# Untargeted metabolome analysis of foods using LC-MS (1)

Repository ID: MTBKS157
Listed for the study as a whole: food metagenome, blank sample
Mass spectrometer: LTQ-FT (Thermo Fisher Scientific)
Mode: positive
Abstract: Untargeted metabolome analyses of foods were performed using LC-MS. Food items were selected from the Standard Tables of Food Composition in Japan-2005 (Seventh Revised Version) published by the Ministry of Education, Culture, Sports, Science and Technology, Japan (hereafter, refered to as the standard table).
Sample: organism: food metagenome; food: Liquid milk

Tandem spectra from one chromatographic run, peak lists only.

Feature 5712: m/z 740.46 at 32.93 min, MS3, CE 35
mz,intensity
226.294,15
351.630,106
364.228,47
434.574,80
562.473,12
567.521,24
607.391,29
615.156,38
648.960,118
656.886,63
664.212,107
671.591,149
674.032,94
678.931,11
683.599,119
690.627,59
696.108,118
697.282,122
704.296,125
705.374,20
722.462,148
726.367,14
728.393,999
729.184,11
731.012,230

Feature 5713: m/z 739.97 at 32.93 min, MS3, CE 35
mz,intensity
196.670,406
226.300,264
254.142,326
258.122,248
260.318,147
364.754,303
489.882,133
500.976,271
507.234,572
519.498,195
550.083,226
621.747,394
637.611,430
647.033,453
658.910,752
663.311,439
663.948,291
664.976,143
667.480,184
674.618,416
677.306,153
683.517,391
690.644,836
694.689,382
697.069,461
702.595,518
704.966,279
707.201,362
713.474,130
714.842,411
719.400,999
725.263,517
728.179,949
728.998,655
730.083,519
731.354,429

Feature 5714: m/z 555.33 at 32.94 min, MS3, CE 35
mz,intensity
294.820,168
342.037,389
362.298,213
526.583,999
545.122,751

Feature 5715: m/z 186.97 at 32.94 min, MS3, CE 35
mz,intensity
96.823,90
114.947,383
124.958,444
142.105,46
142.985,463
145.896,999
159.070,57
163.970,33
169.135,144

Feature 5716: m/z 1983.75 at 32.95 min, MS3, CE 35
mz,intensity
1748.841,37
1784.335,32
1788.864,136
1848.146,45
1880.349,757
1882.827,93
1883.599,112
1889.866,39
1893.383,72
1894.291,53
1902.377,194
1903.383,51
1905.770,67
1917.047,55
1918.573,56
1919.667,491
1924.037,86
1935.918,113
1940.957,136
1941.804,447
1943.244,209
1944.019,34
1948.995,185
1951.193,70
1953.369,74
1956.345,37
1957.948,999
1958.918,63
1960.108,34
1966.107,68
1968.704,163
1971.756,219
1975.079,39
1977.133,165
1978.541,570
1980.988,112

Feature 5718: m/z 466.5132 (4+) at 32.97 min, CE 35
mz,intensity
230.213,26
382.221,213
387.991,79
388.858,26
425.282,133
430.950,28
431.601,47
441.511,26
453.240,42
455.968,133
457.904,62
507.825,177
508.861,30
510.788,25
517.091,60
539.748,131
545.729,999
546.775,31
555.835,27
564.249,38
567.391,42
573.206,39
573.846,32
576.532,23
579.324,81
580.034,28
581.470,61
582.672,60
588.213,36
646.027,28
702.269,56
710.418,43
711.085,41
711.784,26
761.287,59
761.917,27

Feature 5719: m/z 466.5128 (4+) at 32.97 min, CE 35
mz,intensity
325.332,28
382.128,165
388.374,85
419.411,29
425.171,83
431.109,28
437.341,80
441.414,98
451.571,66
452.845,30
455.704,149
457.770,60
507.923,140
508.692,43
511.507,24
517.329,41
529.822,24
539.709,132
545.685,999
546.834,47
555.534,24
558.262,23
564.282,106
567.910,42
573.540,59
579.411,107
582.634,25
588.365,80
645.970,44
702.406,44
710.416,49
711.332,23
729.245,25
744.717,31
752.021,22
761.690,31

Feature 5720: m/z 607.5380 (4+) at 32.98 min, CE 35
mz,intensity
378.342,68
434.862,93
477.130,69
511.264,63
514.742,162
558.707,161
577.732,70
587.468,199
668.244,82
706.898,173
707.635,65
715.318,380
723.833,83
724.540,85
755.456,162
771.511,111
780.435,505
781.101,314
837.185,181
868.487,189
869.614,74
1911.073,999
1914.053,212
1929.967,115
1940.690,167
1952.142,183
1960.232,95
1961.009,102
1977.590,64
1979.131,232
1984.896,292
1988.669,145
1990.972,142
1992.186,93
1993.214,83
1997.589,68

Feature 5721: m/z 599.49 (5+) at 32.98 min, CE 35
mz,intensity
369.197,121
414.644,903
532.447,269
547.912,197
551.681,252
560.103,133
564.562,246
583.256,68
587.272,161
587.880,275
589.144,291
592.029,71
621.170,116
624.180,245
624.815,107
628.713,475
648.315,180
652.871,272
657.176,999
657.905,97
680.741,109
685.058,368
689.452,146
709.393,118
724.267,122
860.547,66
868.596,122
877.165,458
878.148,184
1852.712,165
1877.217,134
1905.099,65
1983.173,404
1986.633,80
1991.620,112
1999.925,79

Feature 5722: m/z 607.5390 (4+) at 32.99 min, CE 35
mz,intensity
471.314,182
514.814,439
558.701,319
598.841,436
715.279,251
723.826,253
724.557,169
755.559,220
761.122,301
780.788,666
1874.510,477
1881.115,451
1883.896,223
1912.695,178
1930.352,263
1955.493,313
1959.346,561
1960.137,334
1963.113,999
1964.011,476
1965.749,405
1970.953,312
1973.556,448
1974.409,263
1975.481,679
1976.568,215
1980.098,323
1983.873,604
1984.524,701
1985.693,643
1986.371,548
1987.336,224
1992.860,533
1993.804,316
1995.688,605
1997.328,210

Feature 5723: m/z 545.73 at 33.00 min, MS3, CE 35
mz,intensity
187.198,48
214.822,55
259.117,14
326.316,71
343.753,104
370.378,21
446.165,48
453.312,22
455.368,82
461.458,39
468.474,166
473.186,150
474.217,454
489.513,27
491.453,84
497.232,128
500.885,102
501.733,103
505.144,65
507.785,655
508.688,200
511.310,999
512.279,136
514.960,50
516.995,584
517.647,53
519.833,125
521.332,97
522.475,119
525.143,38
528.022,157
531.671,175
533.704,409
534.505,79
539.747,335
540.811,109

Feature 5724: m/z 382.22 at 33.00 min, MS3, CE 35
mz,intensity
129.953,572
147.040,252
154.433,172
205.212,100
233.928,158
241.977,513
247.293,131
254.141,347
290.169,560
295.580,261
303.802,71
330.354,165
346.667,569
370.215,999

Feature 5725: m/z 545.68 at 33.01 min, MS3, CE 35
mz,intensity
169.100,47
187.208,124
214.828,126
216.187,49
231.024,20
240.929,20
277.099,29
308.529,13
326.267,118
344.194,15
388.303,27
444.728,12
446.914,48
452.894,249
455.283,15
468.231,252
473.409,49
474.345,473
481.869,150
484.594,23
490.054,77
498.239,62
502.610,228
507.829,634
508.458,244
511.454,999
517.081,263
518.184,57
519.201,373
522.500,33
523.850,18
524.785,123
525.500,55
531.552,167
533.646,239
539.365,63

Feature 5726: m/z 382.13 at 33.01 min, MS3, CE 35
mz,intensity
130.153,238
147.069,339
260.299,101
261.380,113
329.658,163
344.894,216
352.173,151
359.101,999

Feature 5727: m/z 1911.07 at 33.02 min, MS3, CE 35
mz,intensity
918.124,192
1574.852,93
1623.295,63
1713.912,60
1743.415,851
1753.324,91
1769.424,79
1776.677,112
1785.673,55
1819.777,132
1823.738,82
1832.000,59
1841.780,136
1843.298,83
1854.525,960
1855.478,153
1857.242,200
1861.506,68
1863.215,422
1865.362,161
1869.299,219
1869.967,61
1872.216,63
1875.294,59
1876.942,425
1885.659,146
1890.343,88
1893.564,70
1894.523,68
1895.444,239
1897.910,177
1899.034,999
1901.259,70
1903.345,79
1904.154,139
1908.105,294

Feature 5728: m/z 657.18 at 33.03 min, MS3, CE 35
mz,intensity
226.951,121
338.024,77
448.330,62
611.972,361
612.977,152
621.199,695
622.504,240
633.256,358
638.045,638
644.266,999
646.934,444
648.472,369
652.595,125

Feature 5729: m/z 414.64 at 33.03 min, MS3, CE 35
mz,intensity
119.888,11
128.990,24
200.165,15
201.016,19
217.808,22
221.535,73
225.119,13
268.618,21
286.202,42
314.266,13
316.551,12
320.518,15
331.444,30
344.780,81
349.817,30
371.522,320
387.388,39
396.385,63
399.190,14
402.714,489
408.594,999
411.087,55
412.273,17

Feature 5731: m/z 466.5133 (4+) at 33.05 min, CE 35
mz,intensity
230.202,22
382.187,170
388.480,68
425.356,179
431.203,44
437.179,32
441.424,62
446.589,41
453.216,24
455.950,136
457.992,31
507.982,164
517.254,28
539.580,81
540.192,20
545.600,999
546.276,123
547.318,29
561.531,25
563.926,32
564.607,26
567.482,34
573.299,72
579.308,37
581.986,43
588.259,50
646.211,63
688.432,31
702.471,77
710.756,102
711.521,26
744.697,49
753.740,32
761.300,39
803.438,24
1823.402,28

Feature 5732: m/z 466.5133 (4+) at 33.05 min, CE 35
mz,intensity
230.145,29
382.209,160
388.165,75
425.111,87
431.403,39
441.565,27
451.146,15
453.271,37
455.732,83
456.461,16
458.054,46
507.819,84
508.543,54
510.932,15
517.246,17
539.745,117
545.732,999
547.109,19
547.988,18
555.461,15
558.387,35
563.878,59
567.270,29
573.389,71
579.242,60
581.435,24
588.271,41
588.961,31
646.184,37
702.500,39
710.717,87
711.779,20
753.669,32
761.234,41
766.418,18
802.750,17

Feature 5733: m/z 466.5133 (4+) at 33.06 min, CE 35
mz,intensity
230.187,26
345.010,20
382.193,214
387.965,53
388.680,26
425.092,82
431.356,51
441.598,39
453.049,41
455.845,56
457.768,35
458.489,36
474.398,18
502.427,21
507.988,176
508.679,24
517.126,37
539.671,63
545.729,999
558.151,18
564.002,66
567.626,45
573.378,104
579.081,52
579.926,23
581.418,24
588.305,34
589.160,24
637.180,21
646.141,50
702.562,42
710.719,99
711.771,19
735.835,21
744.624,19
802.744,18

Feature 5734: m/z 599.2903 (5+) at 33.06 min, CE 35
mz,intensity
414.474,973
532.305,514
548.126,166
551.550,402
560.012,355
564.253,375
564.895,97
587.697,847
589.177,300
592.300,201
620.967,110
624.339,364
628.753,565
648.742,246
652.764,284
657.270,999
657.942,217
680.583,197
684.839,223
689.504,250
709.430,279
723.758,107
860.027,99
868.485,238
877.168,519
877.993,127
1866.947,155
1935.371,388
1958.527,168
1970.929,157
1973.163,105
1974.383,515
1978.614,695
1991.210,207
1995.195,641
1999.922,120

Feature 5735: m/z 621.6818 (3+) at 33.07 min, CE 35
mz,intensity
230.163,39
343.308,13
517.130,43
573.170,41
581.710,56
582.565,23
588.233,33
601.372,16
607.160,23
610.207,35
612.222,20
637.308,22
646.107,53
693.278,14
701.842,19
709.500,22
710.824,59
728.779,23
752.637,30
761.247,286
761.958,38
762.696,14
802.663,30
808.746,127
809.706,25
817.789,999
818.623,86
850.475,25
851.284,21
859.223,134
860.013,23
868.165,24
868.917,27
886.807,32
1374.852,16
1836.350,14

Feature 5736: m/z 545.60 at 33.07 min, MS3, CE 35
mz,intensity
196.944,38
215.217,292
231.165,46
240.392,61
244.146,73
259.396,59
370.355,66
375.527,46
427.886,44
437.180,27
452.877,204
453.617,73
455.380,95
468.349,250
473.271,17
474.217,286
488.949,25
490.900,159
496.466,160
498.411,42
500.784,20
502.157,30
508.060,999
509.599,21
511.256,152
517.351,221
524.982,87
528.156,148
533.661,528
534.559,42

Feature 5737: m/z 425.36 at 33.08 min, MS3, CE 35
mz,intensity
129.298,424
147.135,982
320.451,999
324.317,592
339.622,721
376.255,298

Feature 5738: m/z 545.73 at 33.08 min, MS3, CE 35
mz,intensity
187.065,55
196.963,23
254.501,26
290.036,43
308.095,25
309.170,40
326.326,49
342.282,23
375.614,85
382.034,63
407.374,39
408.193,26
431.504,118
435.338,46
437.398,23
444.150,23
453.020,50
455.033,70
468.308,138
474.158,577
481.979,101
500.214,112
500.983,78
501.764,157
502.429,125
505.170,97
507.876,999
508.680,102
511.445,682
514.452,49
517.107,545
519.101,109
524.532,69
530.898,32
533.618,259
534.670,113

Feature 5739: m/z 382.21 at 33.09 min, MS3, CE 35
mz,intensity
129.079,279
129.804,194
222.210,116
240.237,162
255.645,194
279.398,57
298.392,254
352.325,88
355.425,47
360.604,222
375.440,101
376.316,999

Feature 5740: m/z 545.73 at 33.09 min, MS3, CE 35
mz,intensity
187.110,170
197.200,34
214.973,92
215.974,45
342.029,68
366.764,13
372.103,38
375.492,55
385.002,19
402.492,20
411.059,30
435.477,131
444.432,45
445.232,33
453.806,234
468.301,392
473.224,16
474.229,176
489.665,41
495.860,94
501.026,181
502.266,52
508.013,999
511.376,813
515.834,15
517.279,367
518.181,108
519.040,73
522.849,147
524.847,18
527.884,95
528.835,85
530.763,157
533.743,550
534.711,40
539.626,58

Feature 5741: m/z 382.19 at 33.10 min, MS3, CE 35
mz,intensity
129.178,569
222.500,700
298.371,486
304.111,999
325.113,261
360.876,582
365.298,287

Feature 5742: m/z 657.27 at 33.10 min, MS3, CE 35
mz,intensity
226.205,91
373.295,29
484.320,118
512.435,22
559.731,136
580.666,63
611.920,387
612.568,211
613.975,247
619.877,64
620.963,240
624.374,581
633.706,364
634.686,89
637.788,863
641.652,256
644.073,999
645.392,195
648.370,516
649.067,93
650.266,41
650.882,25

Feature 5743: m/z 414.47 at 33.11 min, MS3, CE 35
mz,intensity
129.945,80
221.725,37
223.154,49
230.299,76
267.307,142
269.150,87
286.252,93
287.809,117
311.335,85
320.258,113
331.263,118
354.313,83
359.689,93
371.608,900
402.592,999
404.496,366
408.886,373

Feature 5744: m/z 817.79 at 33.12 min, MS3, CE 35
mz,intensity
407.566,70
455.156,50
549.510,96
557.361,92
564.270,103
567.153,57
581.916,237
614.548,113
628.410,101
634.530,92
637.465,210
646.361,125
670.791,173
671.556,105
674.162,152
679.235,156
687.725,187
693.746,69
710.562,92
714.109,118
721.882,236
730.927,413
731.620,86
735.952,435
736.553,99
745.129,588
751.865,55
753.351,214
753.981,202
758.864,55
790.999,216
791.730,142
799.955,289
800.787,76
808.956,999
809.738,80

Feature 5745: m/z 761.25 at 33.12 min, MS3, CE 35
mz,intensity
407.370,94
521.648,58
544.459,38
547.174,70
572.369,297
573.804,87
581.459,352
583.592,148
588.422,73
591.644,70
605.331,34
631.591,159
632.262,107
637.505,507
646.053,439
646.741,472
648.645,351
652.473,140
662.338,79
671.097,306
674.245,501
680.063,100
687.957,215
688.833,277
693.682,40
696.262,125
696.938,999
697.581,550
699.953,46
705.580,59
731.032,307
739.656,362
744.385,268
752.161,766
752.950,543
753.828,92

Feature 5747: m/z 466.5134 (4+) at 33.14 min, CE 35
mz,intensity
230.073,20
382.132,169
382.798,31
388.174,141
425.243,90
430.994,31
431.759,23
436.300,21
437.210,15
441.570,46
453.233,39
455.720,70
457.974,46
507.946,144
511.210,13
517.145,31
538.969,15
539.684,74
540.608,16
545.684,999
558.172,32
563.811,49
567.508,24
573.442,30
579.409,60
581.723,38
582.441,24
588.388,82
646.099,27
701.842,15
702.487,27
710.741,91
754.092,13
761.308,31
766.309,14
802.754,17

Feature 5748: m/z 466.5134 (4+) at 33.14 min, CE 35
mz,intensity
230.211,33
382.129,175
382.903,17
388.075,149
425.210,81
431.052,29
437.188,31
441.507,76
442.454,18
453.300,34
454.085,24
455.835,128
457.918,107
507.899,139
508.888,19
516.947,24
526.517,24
533.845,23
539.755,99
545.706,999
564.119,144
567.900,22
573.327,75
574.369,19
579.153,53
581.646,38
588.502,83
646.219,31
684.616,17
702.051,36
702.723,26
710.730,138
711.851,20
761.248,46
762.611,20
802.622,17

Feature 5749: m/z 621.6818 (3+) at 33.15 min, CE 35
mz,intensity
231.035,20
343.237,22
407.555,15
517.054,23
529.377,15
563.779,28
573.127,24
581.362,58
588.600,34
610.301,31
637.708,19
645.768,16
646.368,49
710.918,55
711.581,32
719.648,21
729.455,26
736.832,25
752.494,23
761.322,293
762.268,98
766.433,27
794.091,20
803.347,25
808.819,123
809.537,30
817.804,999
818.671,158
819.303,39
841.960,17
845.380,17
850.705,31
859.525,158
860.343,52
868.135,24
1489.850,17

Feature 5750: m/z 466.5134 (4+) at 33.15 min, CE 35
mz,intensity
230.185,18
382.238,111
388.081,101
388.758,19
425.290,106
426.203,18
431.375,48
437.305,23
441.521,42
453.043,48
455.828,67
458.055,42
508.082,184
516.969,18
530.558,17
539.964,64
545.796,999
547.502,17
555.421,16
558.212,31
563.905,73
567.790,28
573.078,40
573.738,35
579.364,39
581.570,37
588.467,53
646.498,24
702.310,49
710.601,60
711.246,34
744.452,19
745.112,18
753.466,27
761.197,30
803.010,23

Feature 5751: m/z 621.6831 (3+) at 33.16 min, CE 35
mz,intensity
230.126,18
343.361,20
517.185,38
529.333,19
541.638,22
561.232,17
563.869,36
573.312,69
581.494,40
582.238,24
588.581,49
590.041,21
601.792,44
607.485,89
609.986,47
610.740,19
645.743,35
646.569,56
701.708,43
710.723,23
736.488,15
744.497,20
752.373,30
754.837,13
761.231,295
762.156,75
803.277,22
808.894,144
809.822,38
817.756,999
818.644,132
850.601,45
859.034,133
859.771,57
868.582,32
904.729,15

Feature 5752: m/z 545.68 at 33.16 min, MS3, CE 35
mz,intensity
187.066,217
191.165,28
198.050,15
215.007,28
234.067,34
241.047,20
308.192,25
388.521,39
391.896,17
418.289,41
419.419,14
445.189,81
452.811,90
453.570,120
459.049,138
468.348,460
471.504,23
472.114,40
473.406,22
474.488,62
477.563,18
489.781,95
501.723,239
507.949,999
508.786,30
511.132,511
511.740,334
513.616,28
515.202,38
517.302,226
518.961,121
528.145,34
533.998,301
534.661,84
536.194,37
539.817,143

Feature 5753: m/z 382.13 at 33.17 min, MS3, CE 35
mz,intensity
119.867,39
128.955,48
205.645,53
222.094,152
240.045,84
255.805,80
260.806,203
262.004,105
347.556,128
361.620,999
365.478,63
367.168,168
372.602,99

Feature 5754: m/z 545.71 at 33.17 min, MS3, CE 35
mz,intensity
187.072,81
188.199,42
196.979,40
214.950,39
259.193,40
326.152,42
352.885,42
360.307,31
410.904,52
437.523,49
444.940,76
453.298,229
455.285,85
468.468,244
469.108,64
474.519,306
481.967,26
487.823,73
501.998,43
505.658,58
507.990,811
509.045,124
509.912,31
511.138,999
512.134,130
517.185,664
518.008,32
519.162,103
521.467,96
524.995,25
527.988,86
530.889,41
531.509,134
533.756,634
534.516,25
539.609,55
